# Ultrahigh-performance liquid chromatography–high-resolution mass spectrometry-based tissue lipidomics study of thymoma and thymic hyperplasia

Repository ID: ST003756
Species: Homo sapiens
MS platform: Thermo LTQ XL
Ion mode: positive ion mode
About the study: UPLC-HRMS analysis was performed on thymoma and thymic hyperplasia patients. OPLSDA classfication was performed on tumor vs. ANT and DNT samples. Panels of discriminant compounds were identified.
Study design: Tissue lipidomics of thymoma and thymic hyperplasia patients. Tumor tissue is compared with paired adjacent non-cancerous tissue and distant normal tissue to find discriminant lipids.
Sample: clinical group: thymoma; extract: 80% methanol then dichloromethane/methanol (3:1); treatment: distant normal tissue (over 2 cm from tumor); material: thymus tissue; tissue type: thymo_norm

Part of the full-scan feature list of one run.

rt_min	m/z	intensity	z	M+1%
9.61	102.127	3.1e5	-	-
9.65	102.127	3.1e5	-	-
9.66	718.538	4.4e5	1	36
9.66	121.122	1.3e5	-	-
9.68	145.169	6.8e4	-	-
9.70	768.554	1.2e6	1	49
9.72	102.127	3.4e5	-	-
9.77	118.086	1.4e5	-	-
9.91	145.169	7.9e4	-	-
9.93	733.621	1.6e5	1	31
9.98	102.127	3.7e5	-	-
10.00	132.101	1.3e5	-	-
10.00	174.160	9.6e4	-	-
10.02	102.127	3.7e5	-	-
10.07	118.086	1.3e5	-	-
10.09	102.127	3.3e5	-	-
10.11	118.086	1.4e5	-	-
10.14	132.101	1.4e5	-	-
10.21	684.203	1.1e6	1	65
10.23	744.554	1.0e6	1	45
10.23	790.560	6.4e5	1	43
10.23	812.616	4.2e5	1	45
10.23	102.127	3.3e5	-	-
10.23	121.122	1.1e5	-	-
10.28	121.122	1.2e5	-	-
10.33	102.127	3.6e5	-	-
10.35	102.127	3.4e5	-	-
10.37	132.101	1.3e5	-	-
10.39	774.599	9.8e4	1	35
10.46	118.086	1.4e5	-	-
10.51	102.127	3.7e5	-	-
10.51	720.590	3.5e5	1	36
10.56	102.127	3.6e5	-	-
10.56	118.086	1.4e5	-	-
10.56	132.101	1.3e5	-	-
10.58	121.122	1.1e5	-	-
10.60	746.606	4.2e5	1	44
10.64	145.169	8.4e4	-	-
10.67	102.127	3.8e5	-	-
10.71	596.597	3.8e5	1	39
10.71	121.122	1.1e5	-	-
10.74	102.127	3.6e5	-	-
10.83	121.122	1.1e5	-	-
10.91	102.127	3.8e5	-	-
10.92	770.568	8.9e4	1	34
10.94	102.127	3.5e5	-	-
10.98	174.160	9.6e4	-	-
11.00	118.086	1.4e5	-	-
11.00	752.557	7.8e4	1	40
11.03	132.101	1.3e5	-	-
11.09	102.127	3.8e5	-	-
11.10	145.169	8.9e4	-	-
11.12	118.086	1.4e5	-	-
11.12	132.101	1.3e5	-	-
11.12	174.160	9.7e4	-	-
11.14	964.779	7.4e4	-	-
11.23	132.101	1.3e5	-	-
11.27	102.127	3.8e5	-	-
11.27	772.621	1.6e5	1	35
11.28	990.796	2.8e5	1	59
11.28	963.768	9.3e4	-	-
11.32	610.540	3.3e5	1	34
11.32	638.570	2.0e5	1	34
11.34	962.765	1.9e5	-	-
11.41	102.127	3.6e5	-	-
11.41	118.086	1.2e5	-	-
11.45	121.122	1.1e5	-	-
11.46	636.555	4.0e5	1	41
11.46	664.587	2.4e5	1	39
11.54	102.127	3.6e5	-	-
11.57	102.127	3.5e5	-	-
11.61	728.558	1.0e5	1	30
11.62	102.127	3.4e5	-	-
11.66	118.086	1.3e5	-	-
11.66	132.101	1.3e5	-	-
11.68	762.601	1.0e6	1	45
11.68	121.122	1.2e5	-	-
11.70	118.086	1.3e5	-	-
11.73	102.127	3.3e5	-	-
11.80	759.638	1.2e6	1	47
11.80	102.127	3.3e5	-	-
11.80	132.101	1.5e5	-	-
11.85	121.122	1.1e5	-	-
11.90	788.617	2.4e6	1	49
11.90	118.086	1.3e5	-	-
11.92	811.669	1.0e6	1	51
11.92	132.101	1.2e5	-	-
11.96	121.122	1.2e5	-	-
12.01	145.169	7.3e4	-	-
12.06	785.654	5.4e5	1	46
12.06	102.127	3.7e5	-	-
12.10	102.127	3.5e5	-	-
12.11	118.086	1.3e5	-	-
12.11	132.101	1.3e5	-	-
12.11	145.169	7.4e4	-	-
12.15	102.127	3.5e5	-	-
12.22	145.169	8.1e4	-	-
12.24	118.086	1.3e5	-	-
12.24	121.122	1.1e5	-	-
12.26	174.160	9.7e4	-	-
12.28	102.127	3.9e5	-	-
12.35	102.127	4.0e5	-	-
12.37	174.160	9.7e4	-	-
12.39	117.138	7.3e4	-	-
12.50	102.127	4.0e5	-	-
12.50	121.122	1.1e5	-	-
12.51	132.101	1.4e5	-	-
12.57	121.122	1.0e5	-	-
12.59	102.127	4.0e5	-	-
12.61	118.086	1.4e5	-	-
12.61	132.101	1.3e5	-	-
12.64	102.127	3.9e5	-	-
12.64	145.169	8.1e4	-	-
12.70	177.033	7.8e4	-	-
12.73	746.570	6.2e5	1	44
12.75	121.122	1.1e5	-	-
12.79	102.127	3.9e5	-	-
12.81	118.086	1.3e5	-	-
12.88	102.127	3.8e5	-	-
12.93	102.127	4.0e5	-	-
12.93	121.122	1.0e5	-	-
12.95	118.086	1.4e5	-	-
13.01	102.127	4.1e5	1	6
13.01	132.101	1.4e5	-	-
13.05	117.138	7.0e4	-	-
13.06	174.160	9.7e4	-	-
13.06	145.169	8.4e4	-	-
13.10	132.101	1.3e5	-	-
13.10	121.122	1.0e5	-	-
13.14	102.127	3.9e5	-	-
13.17	102.127	4.1e5	-	-
13.17	118.086	1.4e5	-	-
13.17	177.033	7.3e4	-	-
13.19	145.169	8.1e4	-	-
13.27	117.138	7.2e4	-	-
13.30	118.086	1.3e5	-	-
13.36	102.127	4.0e5	-	-
13.36	121.122	1.1e5	-	-
13.39	102.127	3.9e5	-	-
13.39	118.086	1.3e5	-	-
13.39	132.101	1.3e5	-	-
13.47	758.222	6.3e5	1	70
13.47	102.127	4.0e5	-	-
13.49	145.169	8.8e4	-	-
13.50	118.086	1.3e5	-	-
13.50	773.652	1.0e5	1	34
13.67	102.127	4.0e5	-	-
13.69	132.101	1.3e5	-	-
13.69	121.122	1.3e5	-	-
13.79	799.668	1.6e5	1	34
13.79	174.160	9.6e4	-	-
13.81	132.101	1.4e5	-	-
13.81	748.620	7.5e4	1	35
13.85	118.086	1.3e5	-	-
13.92	102.127	4.0e5	-	-
13.96	612.555	1.4e5	1	27
13.96	640.586	9.2e4	1	32
13.99	118.086	1.4e5	-	-
14.01	624.628	1.8e5	1	32
14.01	429.404	9.1e4	-	-
14.03	666.602	8.9e4	1	36
14.04	638.571	2.1e5	1	33
14.04	121.122	1.8e5	-	-
14.06	132.101	1.5e5	-	-
14.11	436.341	1.1e5	-	-
14.13	102.127	4.2e5	-	-
14.15	578.585	7.1e4	1	27
14.18	118.086	1.5e5	-	-
14.30	813.685	6.8e6	1	53
14.33	121.122	2.3e5	-	-
14.38	787.670	8.1e6	1	51
14.38	594.580	7.0e4	1	29
14.40	646.612	1.3e5	1	33
14.40	647.457	7.9e4	1	31
14.40	839.697	7.0e4	1	46
14.45	620.596	1.2e5	1	29
14.46	132.101	1.6e5	-	-
14.49	121.122	2.7e5	-	-
14.53	118.086	1.5e5	-	-
14.56	648.628	1.2e5	1	30
14.60	132.101	1.7e5	-	-
14.63	784.665	1.1e5	1	35
14.65	815.699	2.3e5	1	37
14.66	794.686	1.1e5	1	38
14.66	766.654	9.0e4	1	39
14.68	177.033	9.9e4	-	-
14.70	102.127	3.9e5	-	-
14.70	789.684	2.3e5	1	34
14.71	832.241	5.3e5	1	72
14.71	121.122	2.9e5	-	-
14.71	820.701	9.7e4	1	42
14.71	792.670	8.1e4	1	39
14.76	132.101	1.7e5	-	-
14.78	801.685	2.3e6	1	52
14.78	964.779	7.5e4	1	60
14.80	990.795	7.1e4	1	55
14.81	920.754	1.5e5	1	43
14.84	614.571	2.3e5	1	31
14.84	946.770	2.0e5	1	53
14.84	974.800	1.4e5	1	52
